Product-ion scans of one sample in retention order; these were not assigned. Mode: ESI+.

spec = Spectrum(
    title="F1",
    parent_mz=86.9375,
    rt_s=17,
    mzs=[40.969, 55.933, 56.942, 57.943, 58.940, 69.934, 70.942],
    intensities=[210, 599, 574, 1081, 1849, 9999, 3105]
)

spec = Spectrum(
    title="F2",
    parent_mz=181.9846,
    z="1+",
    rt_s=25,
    mzs=[55.934, 120.951, 122.950, 131.912, 140.960, 150.913],
    intensities=[1222, 448, 5053, 790, 9999, 862]
)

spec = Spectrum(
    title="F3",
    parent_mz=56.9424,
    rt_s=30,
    mzs=[55.935, 56.050, 56.726, 56.942, 56.965, 57.052],
    intensities=[9999, 940, 205, 2688, 1083, 106]
)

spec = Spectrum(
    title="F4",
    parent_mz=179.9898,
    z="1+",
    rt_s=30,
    mzs=[72.937, 120.953, 134.899, 135.042, 138.963],
    intensities=[1044, 9999, 495, 829, 5131]
)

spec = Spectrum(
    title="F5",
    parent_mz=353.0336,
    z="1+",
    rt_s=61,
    mzs=[80.947, 147.973, 149.985, 155.994, 161.992, 162.051, 167.995, 175.996, 177.102, 190.987, 191.020, 193.025, 213.042, 219.051, 219.998, 220.025, 221.055, 233.028, 237.031, 247.040, 249.018, 263.038, 265.045, 291.028, 293.010, 295.031, 309.040, 353.032],
    intensities=[263, 423, 1250, 400, 443, 266, 254, 375, 2700, 281, 268, 1021, 269, 541, 731, 369, 336, 346, 236, 954, 828, 1520, 535, 2063, 274, 587, 1587, 9999]
)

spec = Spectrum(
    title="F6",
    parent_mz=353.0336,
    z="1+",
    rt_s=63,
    mzs=[121.989, 127.005, 142.997, 149.983, 175.999, 176.980, 177.102, 191.016, 191.036, 219.049, 219.991, 221.056, 229.020, 242.051, 244.834, 245.020, 249.020, 263.033, 272.065, 277.010, 278.928, 291.027, 292.026, 295.030, 307.026, 309.038, 310.014, 353.033],
    intensities=[933, 336, 150, 790, 329, 365, 785, 473, 575, 1874, 222, 400, 198, 464, 222, 294, 741, 542, 389, 325, 249, 1391, 215, 745, 274, 758, 183, 9999]
)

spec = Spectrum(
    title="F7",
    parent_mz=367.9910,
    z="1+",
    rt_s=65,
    mzs=[116.071, 154.971, 156.077, 164.947, 179.957, 181.947, 188.066, 192.974, 193.986, 207.990, 208.934, 220.998, 229.072, 233.951, 234.009, 235.972, 236.021, 236.971, 237.029, 251.979, 253.021, 263.986, 264.989, 279.003, 280.011, 281.010, 324.002, 350.015],
    intensities=[845, 575, 1260, 693, 874, 718, 671, 493, 1367, 3503, 441, 2859, 584, 748, 1051, 887, 1516, 753, 1047, 2658, 455, 752, 9999, 942, 2286, 547, 4372, 596]
)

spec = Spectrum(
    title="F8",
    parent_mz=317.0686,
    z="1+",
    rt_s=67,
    mzs=[84.957, 98.974, 110.060, 128.983, 144.115, 146.045, 166.925, 170.958, 173.995, 183.045, 184.046, 198.919, 211.037, 213.044, 214.040, 227.061, 229.040, 243.054, 244.923, 253.077, 255.060, 256.863, 259.077, 271.050, 272.048, 289.060, 299.047],
    intensities=[201, 227, 383, 228, 285, 253, 200, 395, 238, 229, 246, 415, 319, 2094, 317, 295, 224, 2438, 232, 259, 643, 219, 508, 9999, 229, 247, 2318]
)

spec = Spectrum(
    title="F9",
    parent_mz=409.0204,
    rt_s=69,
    mzs=[69.033, 158.919, 164.917, 188.923, 189.034, 189.082, 204.126, 210.992, 211.021, 211.042, 213.032, 215.010, 215.052, 216.989, 229.025, 233.084, 259.949, 263.929, 272.953, 273.964, 301.010, 319.025, 320.965, 326.990, 329.012, 334.046, 363.996, 370.996],
    intensities=[5541, 7738, 8153, 3676, 9999, 2595, 5546, 4404, 3723, 4209, 4450, 6694, 2248, 3276, 3195, 2522, 4436, 9472, 2306, 2773, 8603, 5517, 3313, 2737, 2893, 2135, 4907, 4453]
)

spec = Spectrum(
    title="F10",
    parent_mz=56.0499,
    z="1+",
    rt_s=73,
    mzs=[41.027, 54.035, 56.050],
    intensities=[1708, 614, 9999]
)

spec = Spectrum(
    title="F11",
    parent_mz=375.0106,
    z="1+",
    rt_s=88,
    mzs=[128.069, 129.099, 130.049, 137.046, 152.027, 154.975, 171.106, 187.955, 194.982, 201.033, 206.984, 215.992, 219.035, 222.039, 234.080, 249.988, 253.917, 270.004, 284.993, 288.999, 296.994, 297.222, 317.056, 318.154, 328.994, 331.998, 356.924, 375.012],
    intensities=[1101, 2391, 2106, 2479, 1777, 2318, 1000, 970, 3967, 2091, 7963, 3169, 2422, 2580, 2695, 4475, 1183, 2467, 1504, 2473, 1664, 3435, 1618, 3091, 1506, 9999, 1148, 5175]
)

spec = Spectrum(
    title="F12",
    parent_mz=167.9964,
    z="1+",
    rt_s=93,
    mzs=[56.965, 82.956, 84.957, 94.939, 107.009, 107.952, 109.077, 110.098, 120.953, 121.954, 121.992, 122.945, 122.990],
    intensities=[9247, 367, 745, 266, 376, 508, 1362, 3352, 926, 471, 9999, 319, 699]
)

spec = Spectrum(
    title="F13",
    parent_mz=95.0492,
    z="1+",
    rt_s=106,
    mzs=[41.032, 51.016, 55.011, 65.031, 67.046, 77.031],
    intensities=[430, 2189, 221, 268, 392, 9999]
)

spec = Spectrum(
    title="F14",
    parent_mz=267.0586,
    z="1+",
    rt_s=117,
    mzs=[56.964, 71.087, 91.012, 91.036, 113.000, 122.954, 136.930, 137.068, 153.019, 154.901, 162.907, 170.048, 170.907, 221.033],
    intensities=[2304, 6284, 5991, 334, 1892, 3403, 9999, 4472, 9857, 556, 6152, 7631, 9784, 2790]
)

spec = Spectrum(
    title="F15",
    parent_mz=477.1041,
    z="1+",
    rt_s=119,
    mzs=[70.065, 86.096, 112.101, 127.005, 132.100, 168.032, 177.069, 188.971, 214.032, 219.090, 234.996, 255.950, 258.026, 260.006, 284.001, 302.018, 302.190, 303.015, 323.052, 331.927, 332.896, 341.094, 346.005, 355.926, 372.036, 391.910, 399.060, 459.031],
    intensities=[576, 493, 651, 1316, 3403, 1188, 1097, 445, 510, 407, 662, 509, 2668, 487, 378, 9999, 576, 365, 793, 969, 536, 560, 8905, 743, 793, 781, 597, 529]
)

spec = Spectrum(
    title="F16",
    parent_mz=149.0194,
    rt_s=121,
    mzs=[56.944, 56.974, 65.037, 68.981, 71.950, 80.050, 80.068, 80.991, 88.958, 89.056, 92.898, 93.032, 104.957, 114.958, 121.028],
    intensities=[4250, 203, 2136, 3542, 763, 3669, 467, 1498, 1188, 232, 9999, 2759, 2486, 1963, 2229]
)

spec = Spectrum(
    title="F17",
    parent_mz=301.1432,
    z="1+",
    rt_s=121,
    mzs=[56.964, 81.001, 83.976, 86.096, 99.088, 108.009, 110.976, 112.099, 122.027, 124.043, 126.058, 140.038, 152.037, 153.021, 170.014, 170.049, 212.024, 221.131, 226.003, 242.069, 255.133, 283.133, 284.111, 301.142],
    intensities=[353, 242, 544, 635, 223, 258, 331, 263, 450, 3549, 217, 1190, 646, 3469, 695, 9999, 260, 304, 204, 298, 310, 451, 223, 3076]
)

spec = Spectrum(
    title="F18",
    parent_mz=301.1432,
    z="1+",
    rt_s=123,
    mzs=[56.965, 70.065, 72.961, 86.098, 97.993, 108.013, 112.100, 124.043, 124.076, 126.057, 140.037, 152.038, 153.022, 170.049, 171.048, 182.923, 187.076, 199.013, 200.970, 222.115, 230.064, 239.140, 242.070, 256.121, 267.092, 283.133, 284.112, 301.142],
    intensities=[288, 464, 351, 1086, 292, 424, 711, 1820, 299, 505, 536, 345, 2556, 9999, 573, 274, 364, 627, 248, 236, 408, 269, 465, 275, 435, 791, 288, 2475]
)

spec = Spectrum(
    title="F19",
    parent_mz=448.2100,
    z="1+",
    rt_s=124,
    mzs=[71.951, 73.046, 86.096, 132.101, 148.069, 176.065, 185.072, 186.020, 188.036, 203.051, 226.112, 271.110, 299.106, 317.054, 317.114, 317.176, 318.119, 327.989, 386.179, 412.092, 412.933],
    intensities=[333, 306, 341, 526, 281, 322, 326, 327, 1193, 309, 529, 1972, 1332, 1061, 9999, 353, 432, 219, 377, 411, 264]
)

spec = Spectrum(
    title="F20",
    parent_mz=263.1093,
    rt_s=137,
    mzs=[84.044, 85.063, 85.094, 98.983, 114.067, 146.021, 172.863, 173.023, 181.105, 198.918, 202.980, 218.997, 221.882, 221.943, 222.950, 263.108],
    intensities=[663, 3313, 207, 838, 1710, 2966, 1477, 262, 651, 482, 1792, 2184, 2417, 122, 999, 9999]
)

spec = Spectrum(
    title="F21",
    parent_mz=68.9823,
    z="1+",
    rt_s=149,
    mzs=[40.987, 41.039, 42.035, 56.964, 65.965],
    intensities=[1221, 9999, 972, 1290, 482]
)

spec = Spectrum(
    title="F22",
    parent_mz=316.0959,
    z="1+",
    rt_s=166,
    mzs=[100.019, 110.008, 120.067, 139.021, 149.053, 149.986, 158.911, 161.204, 167.091, 183.071, 183.181, 184.114, 201.113, 201.862, 202.875, 203.051, 203.097, 210.914, 213.067, 223.891, 240.121, 240.182, 244.809, 247.098, 255.054, 271.049, 298.116],
    intensities=[2873, 5859, 1732, 1791, 2258, 3676, 1248, 1590, 3938, 2176, 2284, 1899, 7704, 1880, 5903, 9999, 407, 1122, 3130, 3340, 5668, 262, 6015, 3571, 1714, 1966, 2580]
)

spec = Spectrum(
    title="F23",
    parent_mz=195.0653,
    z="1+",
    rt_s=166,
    mzs=[58.065, 80.966, 81.994, 91.056, 93.032, 97.079, 108.053, 108.086, 109.082, 120.076, 122.086, 123.969, 123.999, 126.040, 130.953, 130.990, 132.088, 134.075, 136.045, 146.067, 147.100, 149.112, 153.053, 177.100, 193.108],
    intensities=[5842, 3655, 596, 1450, 8770, 2166, 9999, 1259, 1734, 729, 1727, 4651, 484, 2056, 6517, 411, 3279, 3613, 6919, 672, 4389, 1972, 5834, 2502, 1266]
)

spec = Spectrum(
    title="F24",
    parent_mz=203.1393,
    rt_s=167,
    mzs=[56.967, 58.064, 67.935, 70.017, 70.981, 84.081, 84.114, 84.961, 84.994, 86.095, 97.011, 110.943, 112.111, 113.043, 116.014, 128.893, 130.064, 132.929, 132.967, 143.859, 155.000, 156.863, 162.916, 162.976, 170.865, 170.900, 172.861],
    intensities=[2208, 1041, 851, 1433, 1450, 3327, 226, 5214, 372, 8730, 1752, 1634, 3496, 2403, 3679, 787, 509, 2983, 572, 9999, 4899, 1819, 5444, 299, 3579, 247, 878]
)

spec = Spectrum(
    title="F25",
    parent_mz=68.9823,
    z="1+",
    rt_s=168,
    mzs=[40.987, 41.038, 42.033, 53.038],
    intensities=[4524, 3266, 9999, 2539]
)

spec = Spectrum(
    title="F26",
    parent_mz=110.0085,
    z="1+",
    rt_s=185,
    mzs=[55.026, 56.048, 64.994, 66.017, 66.030, 68.980, 80.053, 81.932, 92.045, 93.042],
    intensities=[1361, 1304, 1080, 1595, 593, 9999, 511, 501, 832, 1082]
)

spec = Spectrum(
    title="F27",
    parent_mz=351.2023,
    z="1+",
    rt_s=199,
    mzs=[71.086, 80.947, 84.080, 120.082, 130.086, 147.111, 148.115, 162.106, 176.117, 177.019, 177.104, 177.891, 179.117, 182.080, 189.001, 194.107, 205.009, 214.915, 217.023, 233.081, 250.807, 289.963, 291.824, 292.807, 304.939, 305.110, 316.162, 316.896],
    intensities=[6259, 4004, 2654, 2805, 9999, 5019, 8090, 6440, 2966, 2374, 3906, 2656, 2055, 2639, 2658, 2849, 2846, 3442, 1880, 3955, 2741, 1808, 3420, 3581, 6894, 3635, 5400, 3020]
)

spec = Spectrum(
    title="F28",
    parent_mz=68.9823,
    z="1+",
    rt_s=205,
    mzs=[40.017, 40.988, 41.011, 42.034],
    intensities=[2091, 5220, 258, 9999]
)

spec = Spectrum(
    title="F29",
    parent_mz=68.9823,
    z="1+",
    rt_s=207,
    mzs=[40.494, 41.039, 41.060, 41.106, 42.033, 48.403, 54.035],
    intensities=[3928, 9999, 678, 1472, 7972, 1021, 4808]
)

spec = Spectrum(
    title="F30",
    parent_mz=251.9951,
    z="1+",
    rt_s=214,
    mzs=[57.071, 98.982, 113.867, 134.057, 146.952, 162.112, 164.178, 166.081, 167.086, 177.994, 180.039, 205.984, 206.913, 210.012, 210.126, 234.115, 234.152],
    intensities=[9940, 5278, 9999, 4970, 2790, 1348, 2441, 2088, 3147, 5869, 2473, 1942, 1898, 7641, 1140, 2893, 1191]
)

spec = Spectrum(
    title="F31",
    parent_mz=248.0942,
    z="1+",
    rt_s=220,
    mzs=[85.027, 106.064, 106.998, 107.050, 111.966, 156.995, 157.029, 162.891, 169.961, 171.875, 172.021, 173.060, 173.858, 174.909, 175.974, 182.936, 187.978, 198.926, 198.998, 212.942],
    intensities=[5161, 7670, 9999, 1114, 2800, 5507, 1231, 1688, 2759, 1861, 463, 4072, 1265, 5873, 9164, 1393, 4265, 5746, 584, 6284]
)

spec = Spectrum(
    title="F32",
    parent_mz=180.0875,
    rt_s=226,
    mzs=[68.050, 71.953, 72.937, 72.969, 80.050, 82.957, 92.054, 93.975, 118.916, 120.953, 133.968, 135.027, 135.080, 138.064, 138.965, 148.909, 172.004],
    intensities=[2746, 1027, 5336, 242, 5932, 1582, 655, 3130, 4218, 9999, 1561, 4975, 252, 956, 2423, 925, 3037]
)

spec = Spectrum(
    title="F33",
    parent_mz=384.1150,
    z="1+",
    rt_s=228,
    mzs=[71.069, 86.095, 101.070, 112.084, 117.960, 136.061, 138.981, 140.065, 151.036, 160.928, 168.091, 175.119, 194.092, 206.069, 212.145, 227.988, 252.070, 259.080, 263.072, 263.995, 266.023, 293.976, 307.019, 337.889, 384.113],
    intensities=[1147, 3664, 3950, 1060, 4895, 3823, 1803, 2273, 2505, 3523, 2353, 3278, 623, 3217, 698, 723, 7626, 385, 1994, 1913, 9999, 3484, 616, 481, 4209]
)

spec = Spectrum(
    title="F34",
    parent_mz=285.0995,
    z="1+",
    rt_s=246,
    mzs=[122.068, 122.084, 125.111, 153.036, 156.990, 162.882, 164.108, 169.853, 170.047, 183.971, 194.058, 198.022, 211.996, 219.161, 220.872, 221.964, 225.031, 227.046, 227.105, 238.890, 240.878, 241.003, 242.062, 245.043, 252.790, 266.884, 266.969, 268.779],
    intensities=[3479, 482, 1218, 3195, 1203, 2024, 9999, 1647, 1448, 2110, 1080, 1319, 521, 5190, 3278, 412, 1337, 9579, 728, 980, 2021, 4606, 3042, 5019, 1611, 559, 1119, 2751]
)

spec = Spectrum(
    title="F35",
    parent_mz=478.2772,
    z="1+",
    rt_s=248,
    mzs=[88.038, 103.051, 120.081, 138.067, 181.072, 181.947, 184.071, 197.928, 200.073, 263.126, 265.036, 271.054, 271.100, 285.186, 303.085, 303.136, 309.150, 318.111, 321.111, 332.202, 362.856, 424.079, 431.946, 435.301, 437.945, 450.889, 463.759, 478.281],
    intensities=[2009, 3139, 3095, 1739, 5082, 2529, 1957, 2402, 2251, 3684, 1604, 9569, 1382, 4001, 1949, 2871, 4711, 3208, 2544, 3464, 4094, 6513, 3186, 1979, 1306, 9999, 2003, 9018]
)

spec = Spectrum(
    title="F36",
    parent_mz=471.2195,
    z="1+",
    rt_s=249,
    mzs=[84.078, 121.079, 133.059, 197.130, 199.016, 200.136, 226.913, 230.077, 247.101, 254.948, 258.065, 318.791, 325.212, 326.103, 338.920, 339.953, 341.972, 355.198, 379.063, 383.190, 385.967, 390.078, 408.180, 409.203, 415.278, 425.460, 430.145, 454.002],
    intensities=[4863, 1867, 9999, 3842, 2573, 1822, 1356, 7685, 1802, 1625, 4980, 5727, 2411, 2514, 5034, 7997, 7289, 4326, 9145, 5082, 4677, 3740, 2915, 7572, 1615, 5502, 4758, 3205]
)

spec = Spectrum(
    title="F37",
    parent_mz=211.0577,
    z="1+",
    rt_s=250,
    mzs=[40.962, 51.940, 81.068, 88.084, 101.025, 109.099, 122.966, 134.887, 135.866, 138.964, 149.025, 151.864, 152.096, 152.979, 153.148, 169.912, 192.979, 211.056],
    intensities=[4904, 4797, 9999, 1511, 3134, 5278, 7685, 2452, 860, 1622, 5385, 4274, 2311, 7626, 2946, 4148, 1156, 1296]
)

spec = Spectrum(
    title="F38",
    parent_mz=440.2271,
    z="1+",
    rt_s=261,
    mzs=[57.071, 86.058, 86.095, 110.069, 141.111, 143.116, 144.121, 179.102, 201.129, 223.077, 226.156, 256.922, 259.138, 263.134, 266.935, 270.121, 270.957, 286.950, 304.052, 311.943, 352.995, 355.012, 383.034, 393.974, 394.969, 398.999, 404.011, 422.215],
    intensities=[3835, 3000, 6533, 5771, 9545, 7372, 7377, 5000, 4719, 4509, 8930, 7231, 2245, 5873, 5151, 2027, 3562, 2052, 1703, 3393, 6391, 9999, 2778, 4148, 3003, 4851, 4160, 7724]
)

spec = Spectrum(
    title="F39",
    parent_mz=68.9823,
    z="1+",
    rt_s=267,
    mzs=[40.020, 41.038, 41.176, 42.034, 42.059, 42.830, 43.039, 65.964],
    intensities=[2343, 6147, 308, 9999, 273, 421, 1480, 2445]
)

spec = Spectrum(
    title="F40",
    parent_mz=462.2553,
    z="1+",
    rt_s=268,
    mzs=[86.097, 157.095, 158.097, 166.061, 173.125, 174.075, 178.058, 183.110, 193.079, 199.106, 201.122, 225.153, 230.186, 252.133, 270.145, 270.179, 288.154, 306.168, 312.185, 313.193, 342.019, 357.215, 373.426, 394.084, 397.780, 412.933, 426.231, 435.685],
    intensities=[9999, 1203, 493, 410, 973, 406, 536, 373, 964, 449, 3051, 642, 801, 429, 1284, 2486, 738, 1091, 871, 561, 722, 1304, 532, 430, 405, 589, 451, 977]
)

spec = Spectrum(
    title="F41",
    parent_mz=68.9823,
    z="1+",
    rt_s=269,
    mzs=[41.001, 41.038, 42.033, 42.047, 68.986],
    intensities=[3566, 9999, 8951, 1624, 879]
)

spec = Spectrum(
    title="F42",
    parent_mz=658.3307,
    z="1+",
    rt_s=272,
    mzs=[120.079, 127.036, 209.136, 237.142, 266.015, 326.337, 464.453, 474.220, 484.888, 522.110, 523.923, 526.274, 539.561, 555.279, 566.869, 570.329, 572.301, 577.052, 611.841, 612.031, 619.282, 630.331, 631.366, 636.253, 640.326, 641.271, 642.133, 658.326],
    intensities=[95, 224, 309, 200, 326, 181, 873, 583, 136, 131, 609, 162, 296, 199, 215, 289, 290, 582, 303, 199, 387, 2134, 265, 231, 935, 178, 190, 9999]
)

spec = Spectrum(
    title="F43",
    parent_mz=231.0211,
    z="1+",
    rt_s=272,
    mzs=[56.966, 84.960, 87.002, 105.032, 107.059, 115.011, 125.061, 125.091, 129.942, 132.970, 134.988, 140.870, 140.998, 151.864, 156.888, 162.000, 162.158, 166.877, 176.014, 182.935, 185.056, 185.103, 189.995, 198.928, 199.000, 212.943, 213.091],
    intensities=[1877, 3237, 2391, 3235, 2678, 296, 2856, 229, 1756, 3374, 1503, 703, 2756, 636, 1028, 4668, 810, 1583, 2080, 9501, 1290, 753, 9999, 1302, 401, 851, 623]
)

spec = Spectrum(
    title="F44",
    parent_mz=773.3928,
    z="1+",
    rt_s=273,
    mzs=[195.105, 324.673, 484.256, 511.047, 513.106, 516.029, 540.085, 579.227, 604.010, 623.925, 641.939, 643.102, 662.206, 676.346, 692.036, 713.925, 716.515, 734.966, 736.871, 737.060, 756.341, 767.033, 773.395],
    intensities=[152, 122, 217, 170, 161, 734, 120, 469, 384, 421, 120, 234, 175, 811, 457, 117, 649, 140, 206, 145, 152, 60, 9999]
)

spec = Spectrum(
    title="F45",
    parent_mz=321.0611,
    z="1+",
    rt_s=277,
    mzs=[78.948, 78.975, 87.081, 102.093, 102.132, 173.035, 175.033, 175.072, 190.053, 192.868, 192.907, 208.920, 209.010, 210.009, 221.080, 233.083, 242.035, 242.963, 250.966, 271.984, 284.876, 293.060, 304.160, 306.805],
    intensities=[3117, 201, 581, 4809, 201, 1044, 3767, 257, 531, 3496, 293, 1495, 3733, 2700, 647, 9999, 1778, 2031, 771, 1313, 3513, 899, 1266, 2090]
)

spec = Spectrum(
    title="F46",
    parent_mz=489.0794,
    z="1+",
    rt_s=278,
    mzs=[115.957, 161.089, 175.033, 236.997, 237.240, 237.929, 258.922, 259.074, 275.041, 287.091, 303.066, 307.121, 334.096, 342.102, 369.245, 385.072, 386.691, 392.194, 425.001, 443.998, 445.169, 457.540, 470.577, 471.039, 471.896, 472.100, 484.213, 484.742],
    intensities=[2536, 1271, 9999, 1307, 2920, 1332, 3056, 1898, 1985, 2844, 1618, 2617, 1150, 380, 7167, 2551, 2048, 962, 1151, 2568, 8363, 2363, 5122, 280, 1323, 2124, 1521, 5078]
)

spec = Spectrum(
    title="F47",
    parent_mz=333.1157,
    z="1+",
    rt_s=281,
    mzs=[51.941, 62.981, 88.037, 110.961, 125.022, 159.031, 159.088, 170.057, 201.087, 202.119, 209.120, 223.038, 229.094, 241.882, 243.094, 245.073, 251.005, 256.099, 269.994, 273.122, 274.108, 275.107, 283.842, 287.870, 289.099, 290.107, 315.129, 333.117],
    intensities=[1645, 854, 1052, 1009, 874, 490, 581, 1509, 214, 341, 333, 685, 659, 698, 1118, 458, 367, 305, 1100, 850, 293, 2973, 329, 330, 392, 284, 1249, 9999]
)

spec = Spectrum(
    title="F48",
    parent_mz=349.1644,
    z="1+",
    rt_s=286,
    mzs=[70.063, 76.037, 86.097, 95.058, 102.126, 112.088, 132.066, 140.997, 141.017, 187.098, 193.004, 209.023, 217.046, 234.914, 247.106, 261.037, 270.034, 270.910, 271.151, 274.152, 276.996, 286.020, 286.058, 293.097, 305.026, 317.118, 331.154, 349.162],
    intensities=[2649, 1256, 4304, 1017, 4182, 2069, 2644, 1240, 1954, 2815, 1406, 1484, 3176, 900, 3757, 890, 3479, 928, 1296, 4326, 3235, 2475, 3733, 2084, 9999, 3274, 3488, 2106]
)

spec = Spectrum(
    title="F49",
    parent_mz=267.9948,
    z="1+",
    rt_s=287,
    mzs=[56.965, 70.066, 147.011, 147.983, 163.007, 226.965],
    intensities=[399, 292, 1953, 2142, 9999, 626]
)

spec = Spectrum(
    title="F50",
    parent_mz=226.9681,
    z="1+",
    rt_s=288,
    mzs=[56.965, 68.051, 78.985, 105.071, 114.960, 130.048, 144.996, 145.099, 146.173, 147.011, 147.983, 151.081, 163.007, 167.100, 178.118],
    intensities=[1792, 201, 285, 845, 246, 289, 961, 429, 226, 7460, 9999, 323, 7841, 352, 548]
)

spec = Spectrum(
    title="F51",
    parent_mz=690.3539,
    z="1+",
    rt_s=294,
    mzs=[242.923, 315.157, 329.177, 580.832, 591.918, 595.802, 596.304, 596.397, 596.779, 596.799, 625.030, 631.800, 635.734, 649.903, 654.145, 671.967, 684.635, 690.352],
    intensities=[644, 281, 416, 1027, 641, 3034, 5087, 164, 1494, 1415, 439, 878, 651, 604, 374, 223, 169, 9999]
)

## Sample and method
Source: Homo sapiens
Mass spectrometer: 6545 Q-TOF LC/MS
Sample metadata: dose: 5 uL injection; method: reversed-phase LC
Dataset: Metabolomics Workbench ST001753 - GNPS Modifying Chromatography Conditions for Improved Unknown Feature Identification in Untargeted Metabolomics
